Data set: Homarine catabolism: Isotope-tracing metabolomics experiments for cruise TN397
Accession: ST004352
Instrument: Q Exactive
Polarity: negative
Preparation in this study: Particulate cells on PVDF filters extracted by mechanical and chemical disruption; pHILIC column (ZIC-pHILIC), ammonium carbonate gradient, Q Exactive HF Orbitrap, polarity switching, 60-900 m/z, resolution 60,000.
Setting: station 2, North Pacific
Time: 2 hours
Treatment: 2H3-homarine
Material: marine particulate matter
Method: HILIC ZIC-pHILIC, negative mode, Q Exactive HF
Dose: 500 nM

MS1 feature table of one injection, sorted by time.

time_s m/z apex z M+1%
931 127.0139 4.4e4 - -
932 105.0447 5.1e5 - -
932 158.0465 8.6e4 - -
932 158.0353 6.5e4 - -
932 119.0353 6.0e4 - -
932 148.0620 5.8e4 - -
932 196.0626 5.5e4 - -
932 123.0303 5.2e4 - -
932 93.0195 4.8e4 - -
932 203.0570 4.5e4 - -
933 61.0267 8.7e4 - -
934 194.9303 9.5e4 - -
935 61.0366 5.7e4 - -
936 203.0934 5.8e4 - -
937 252.9213 6.2e4 - -
937 85.0032 4.5e4 - -
938 210.9080 4.7e4 - -
939 61.0165 5.8e5 - -
939 105.0447 4.0e5 - -
939 143.0354 6.3e4 - -
940 81.0447 4.7e5 - -
940 61.0174 4.6e5 - -
940 90.0086 2.9e5 - -
940 175.0242 1.9e5 - -
942 166.0537 1.6e5 - -
944 61.0367 7.1e4 - -
946 82.0287 4.6e5 - -
946 97.0032 4.6e4 - -
946 119.0353 4.3e4 - -
948 79.0290 8.4e4 - -
948 148.0621 5.5e4 - -
948 61.0430 4.7e4 - -
948 155.0355 4.5e4 - -
948 61.0048 1.3e5 - -
948 238.8701 1.0e5 - -
948 61.0359 7.2e4 - -
948 103.0390 4.4e4 - -
949 193.0727 5.6e4 - -
949 236.8704 5.1e4 - -
949 137.0541 4.9e4 - -
949 243.1000 4.8e4 - -
949 123.0302 4.3e4 - -
950 116.9275 3.6e5 - -
950 107.0369 5.7e4 - -
950 162.8928 5.1e4 - -
953 105.0447 5.5e5 - -
953 118.0400 4.0e5 - -
953 240.8710 1.1e5 - -
953 237.8711 6.7e4 - -
953 242.8730 4.5e4 - -
954 234.8723 9.4e4 - -
954 386.0339 6.7e4 - -
954 113.0234 4.6e4 - -
957 61.0268 7.5e4 - -
957 94.0399 7.1e4 - -
957 141.0297 5.7e4 - -
957 182.0466 4.7e4 - -
958 76.9869 4.5e5 - -
959 61.0041 1.1e5 - -
960 96.9705 4.8e4 - -
961 134.0350 5.4e5 - -
961 130.0401 4.7e5 - -
961 133.0510 4.4e5 1 9
961 93.0083 4.0e5 - -
961 61.0045 1.3e5 - -
961 80.0242 5.5e4 - -
961 200.0574 5.5e4 - -
961 199.0620 5.0e4 - -
961 188.0937 5.0e4 - -
961 109.0033 4.6e4 - -
961 190.0617 4.4e4 - -
962 107.0369 7.9e4 - -
962 93.0276 5.2e4 - -
963 99.9247 4.8e4 - -
965 90.0087 3.8e5 - -
965 176.0573 7.3e4 - -
966 159.0669 3.2e5 - -
966 141.0661 4.5e4 - -
967 96.0444 5.8e4 - -
970 155.0454 4.7e4 - -
971 81.0447 4.9e5 1 9
971 93.0083 2.8e5 - -
972 61.0167 5.3e5 - -
973 61.0270 7.4e4 - -
974 115.0026 4.7e4 - -
975 61.0357 5.2e4 - -
975 176.0572 5.1e4 - -
976 148.9611 1.9e5 - -
976 172.0510 5.6e4 - -
976 113.0233 4.3e4 - -
977 82.0287 5.8e5 - -
977 105.0447 5.3e5 - -
977 81.0446 5.3e5 - -
977 213.0890 5.4e4 - -
978 134.9810 1.5e5 - -
978 143.0354 5.7e4 - -
978 112.0029 4.4e4 - -
979 82.0399 5.8e5 - -
979 94.0400 8.1e4 - -
981 93.0194 5.6e4 - -
982 61.0174 3.2e5 - -
982 134.8937 1.4e5 - -
982 136.8908 6.6e4 - -
982 118.9410 5.1e4 - -
983 132.9834 5.4e5 - -
984 81.0447 5.7e5 - -
984 252.9212 5.6e4 - -
984 176.9318 4.6e4 - -
985 61.0273 7.6e4 - -
986 82.0287 5.0e5 1 9
988 176.0459 4.5e4 - -
988 61.0430 4.8e4 - -
989 82.0399 5.3e5 - -
989 150.9587 4.5e4 - -
991 61.0011 3.5e5 - -
993 85.0396 6.0e4 - -
993 122.0238 4.8e4 - -
993 239.1058 4.8e4 - -
994 61.0047 1.0e5 - -
999 61.0038 1.2e5 - -
1001 68.0242 9.5e4 - -
1001 159.0669 4.8e5 1 11
1001 171.0670 4.3e5 - -
1001 107.0240 4.3e5 - -
1001 119.0241 2.7e5 - -
1001 189.0777 2.4e5 - -
1001 160.0509 2.4e5 - -
1001 172.0622 2.1e5 - -
1001 94.0287 1.8e5 - -
1001 133.9842 1.7e5 - -
1001 135.0554 1.5e5 - -
1001 201.0779 1.1e5 - -
1001 159.0304 9.0e4 - -
1001 149.0542 8.4e4 - -
1001 180.0773 7.8e4 - -
1001 135.0383 7.6e4 - -
1001 93.0195 7.2e4 - -
1001 122.0714 7.0e4 - -
1001 96.0444 6.5e4 - -
1001 158.0352 6.2e4 - -
1001 162.0301 5.8e4 - -
1001 119.0434 5.2e4 - -
1001 149.0348 5.0e4 - -
1001 218.1049 4.9e4 - -
1002 214.0806 7.5e4 - -
1002 80.0243 6.4e4 - -
1003 82.9598 5.6e4 - -
1003 127.0139 4.5e4 - -
1004 210.0592 1.1e5 - -
1004 61.0047 9.3e4 - -
1004 66.0166 5.7e4 - -
1004 94.9631 4.6e4 - -
1004 203.0572 4.6e4 - -
1004 174.9738 4.4e4 - -
1005 61.0358 1.0e5 - -
1005 188.0937 5.5e4 - -
1005 109.0033 5.1e4 - -
1006 92.0494 1.6e5 - -
1006 137.0710 5.2e4 - -
1007 172.0510 4.9e4 - -
1007 61.0092 4.7e4 - -
1007 88.0393 4.4e4 - -
1008 61.0270 8.6e4 - -
1009 138.0300 1.3e5 - -
1009 93.0002 6.6e4 - -
1009 125.0711 6.0e4 - -
1009 61.0430 5.0e4 - -
1010 128.0092 4.5e4 - -
1011 116.0244 2.7e5 - -
1011 61.0096 6.6e4 - -
1011 149.9618 4.6e4 - -
1012 215.0740 8.0e4 - -
1012 147.0556 7.3e4 - -
1012 114.0550 4.4e4 - -
1012 126.0186 4.3e4 - -
1013 107.0369 9.4e4 - -
1013 123.0302 6.2e4 - -
1013 61.0268 8.9e4 - -
1013 123.0666 5.4e4 - -
1015 117.0198 1.2e5 - -
1015 176.0460 6.5e4 - -
1016 61.0364 9.7e4 - -
1016 213.0735 5.6e4 - -
1017 115.0503 6.9e4 - -
1017 84.0443 6.7e4 - -
1017 230.1047 6.3e4 - -
1017 102.9876 4.8e4 - -
1017 92.0130 4.5e4 - -
1017 188.0936 4.4e4 - -
1018 134.8937 1.5e5 - -
1018 153.0298 5.1e4 - -
1018 153.0661 5.0e4 - -
1018 113.0234 4.9e4 - -
1019 171.1384 6.3e4 - -
1019 172.0703 5.1e4 - -
1020 170.0466 5.0e4 - -
1020 164.0572 4.9e4 - -
1020 237.0894 4.8e4 - -
1020 227.0693 4.7e4 - -
1020 160.0702 4.5e4 - -
1021 97.0396 4.2e5 - -
1021 65.9974 4.0e5 - -
1021 69.0082 3.3e5 - -
1021 140.0456 1.8e5 - -
1021 135.0303 1.6e5 - -
1021 120.0193 1.6e5 - -
1021 93.0447 6.5e4 - -
1021 118.0036 6.3e4 - -
1021 146.0463 6.2e4 - -
1021 149.0348 5.2e4 - -
1021 185.0462 5.1e4 - -
1021 61.0430 5.1e4 - -
1021 108.0322 4.4e4 - -
1022 165.0775 1.2e5 - -
1022 97.0032 8.3e4 - -
1022 141.0297 6.7e4 - -
1022 243.1000 6.0e4 - -
1022 168.0408 5.4e4 - -
1023 184.0624 1.1e5 - -
1023 136.8908 7.1e4 - -
1023 131.0434 5.3e4 - -
1023 136.0143 4.8e4 - -
1023 168.0772 4.5e4 - -
1024 61.0022 1.9e5 - -
1024 117.9276 1.8e5 - -
1024 194.9055 1.5e5 - -
1024 99.9246 8.7e4 - -
1024 203.0572 4.4e4 - -
1025 134.8937 2.3e5 - -
1025 114.9330 7.1e4 - -
1025 123.0666 4.7e4 - -
1027 92.9588 7.9e4 - -
1028 177.0412 5.8e4 - -
1028 164.0651 5.0e4 - -
1028 155.0454 4.6e4 - -
1028 111.0383 4.5e4 - -
1029 61.9981 1.2e5 - -
1030 209.0089 3.5e5 - -
1030 66.0166 5.9e4 - -
1031 88.9869 5.0e4 - -
1032 165.0187 1.0e5 - -
1033 157.0113 5.7e4 - -
1033 210.0123 5.3e4 - -
1034 61.0024 1.8e5 - -
1034 61.0091 5.5e4 - -
1035 188.0936 5.0e4 - -
1036 89.0134 2.5e5 - -
1036 164.0571 4.9e4 - -
1037 159.0305 8.0e4 - -
1037 182.0565 4.9e4 - -
1037 149.0825 4.4e4 - -
1038 102.9876 4.8e4 - -
1038 126.0187 4.6e4 - -
1038 131.0434 5.0e4 - -
1038 96.0317 4.6e4 - -
1039 123.0554 5.5e5 1 7
1039 133.0510 5.2e5 - -
1039 162.0666 3.0e5 - -
1039 146.0351 1.8e5 - -
1039 198.0782 1.6e5 - -
1039 139.0504 1.6e5 - -
1039 190.0730 1.5e5 - -
1039 117.0197 1.2e5 - -
1039 108.0386 1.2e5 - -
1039 133.0591 1.1e5 - -
1039 61.0270 1.0e5 - -
1039 147.0304 9.8e4 - -
1039 210.0784 8.5e4 - -
1039 117.0448 8.5e4 - -
1039 196.0625 7.8e4 - -
1039 232.0842 7.1e4 - -
1039 176.0573 7.0e4 - -
1039 119.0353 6.5e4 - -
1039 241.0846 5.7e4 - -
1039 218.1046 5.6e4 - -
1039 165.0409 5.4e4 - -
1039 227.0689 5.4e4 - -
1039 112.0029 5.3e4 - -
1039 119.0479 4.8e4 - -
1039 192.0774 4.5e4 - -
1040 90.0086 5.2e5 - -
1040 150.0665 4.6e5 - -
1040 108.0193 3.9e5 - -
1040 149.0460 3.0e5 - -
1040 76.0028 2.4e5 - -
1040 84.0192 2.0e5 - -
1040 146.0715 1.9e5 - -
1040 123.0190 1.4e5 - -
1040 107.0369 1.2e5 - -
1040 178.0616 1.1e5 - -
1040 158.0465 1.1e5 - -
1040 193.0727 9.9e4 - -
1040 108.0445 8.6e4 - -
1040 155.0356 6.7e4 - -
1040 177.0412 5.8e4 - -
1041 61.0084 5.3e4 - -
1041 114.0550 4.7e4 - -
1042 61.0173 3.4e5 - -
1042 61.0044 9.1e4 - -
1044 61.0017 2.1e5 - -
1044 117.9277 1.6e5 - -
1045 134.8937 1.9e5 - -
1045 194.9055 1.6e5 - -
1045 127.0139 5.1e4 - -
1045 94.9920 4.4e4 - -
1046 107.0240 5.4e5 - -
1046 121.0397 3.8e5 - -
1046 161.0461 2.0e5 - -
1046 61.0358 1.3e5 - -
1046 203.0934 9.1e4 - -
1046 151.0617 9.0e4 - -
1046 118.9258 7.5e4 - -
1046 159.0304 7.4e4 - -
1046 115.0139 7.1e4 - -
1046 99.9247 6.8e4 - -
1046 168.0408 6.2e4 - -
1046 80.0243 6.2e4 - -
1046 82.9598 5.2e4 - -
1046 188.0937 4.5e4 - -
1046 143.0704 4.4e4 - -
1047 147.0668 3.7e5 - -
1047 138.0664 2.9e5 - -
1047 144.0559 2.5e5 - -
1047 119.0241 2.3e5 - -
1047 173.0463 1.9e5 - -
1047 110.0430 1.6e5 - -
1047 173.0826 1.6e5 - -
1047 150.0301 1.3e5 - -
1047 185.0828 1.2e5 - -
1047 200.0938 1.0e5 - -
1047 148.0620 9.1e4 - -
1048 86.0236 5.7e5 - -
1048 125.0347 2.8e5 - -
1048 114.0186 1.9e5 - -
1048 137.0541 7.6e4 - -
1048 243.1000 6.5e4 - -
1048 153.0298 5.5e4 - -
1048 182.0467 5.4e4 - -
1048 160.0702 5.0e4 - -
1048 180.0410 4.4e4 - -
1049 61.0165 5.1e5 - -
1050 61.9981 1.1e5 - -
1050 137.0460 1.1e5 - -
1050 255.1003 5.6e4 - -
1050 239.1056 4.7e4 - -
1050 93.0083 4.5e5 - -
1050 135.0554 1.5e5 - -
1050 135.0303 1.3e5 - -
1050 154.0614 1.0e5 - -
1050 169.0513 8.5e4 - -
1050 123.0302 7.1e4 - -
1050 83.0320 5.0e4 - -
1051 96.0556 2.3e5 - -
1051 202.0732 1.9e5 - -
1051 141.0296 6.3e4 - -
1051 187.0732 4.3e4 - -
1052 61.0362 7.2e4 - -
1053 100.9845 1.2e5 - -
1054 220.0838 4.8e4 - -
1055 76.9902 4.2e5 - -
1055 175.0619 4.1e5 - -
1055 133.0398 2.4e5 - -
1055 94.0036 1.5e5 - -
1055 117.0197 1.4e5 - -
1055 119.0605 1.4e5 - -
1055 85.0396 9.0e4 - -
1055 225.0892 8.5e4 - -
1055 213.0891 8.2e4 - -
1055 199.0734 7.5e4 - -
1055 146.0463 7.0e4 - -
1055 164.0572 6.4e4 - -
1055 172.0510 6.0e4 - -
1055 93.0195 5.6e4 - -
1055 92.0130 5.6e4 - -
1055 237.0893 5.3e4 - -
1055 110.0369 5.2e4 - -
1055 132.0387 4.7e4 - -
1055 124.0588 4.6e4 - -
1055 61.0235 4.4e4 - -
1056 76.9869 5.0e5 - -
1056 87.0440 3.1e5 - -
1056 177.0776 2.4e5 - -
1056 183.0671 9.7e4 - -
1056 135.0384 5.2e4 - -
1056 172.0703 4.4e4 - -
1058 199.0621 7.0e4 - -
1058 68.0242 5.8e4 - -
1058 94.9631 4.5e4 - -
1059 112.9362 2.2e5 - -
1059 156.9423 4.6e4 - -
1060 96.9590 5.1e5 - -
1063 158.0352 7.6e4 - -
1063 227.0685 5.8e4 - -
1063 172.0509 5.7e4 - -
1063 153.0297 4.9e4 - -
1063 61.0045 1.1e5 - -
1063 139.0616 6.1e4 - -
1063 93.0002 5.2e4 - -
1064 107.0433 5.6e5 - -
1064 111.0190 2.9e5 - -
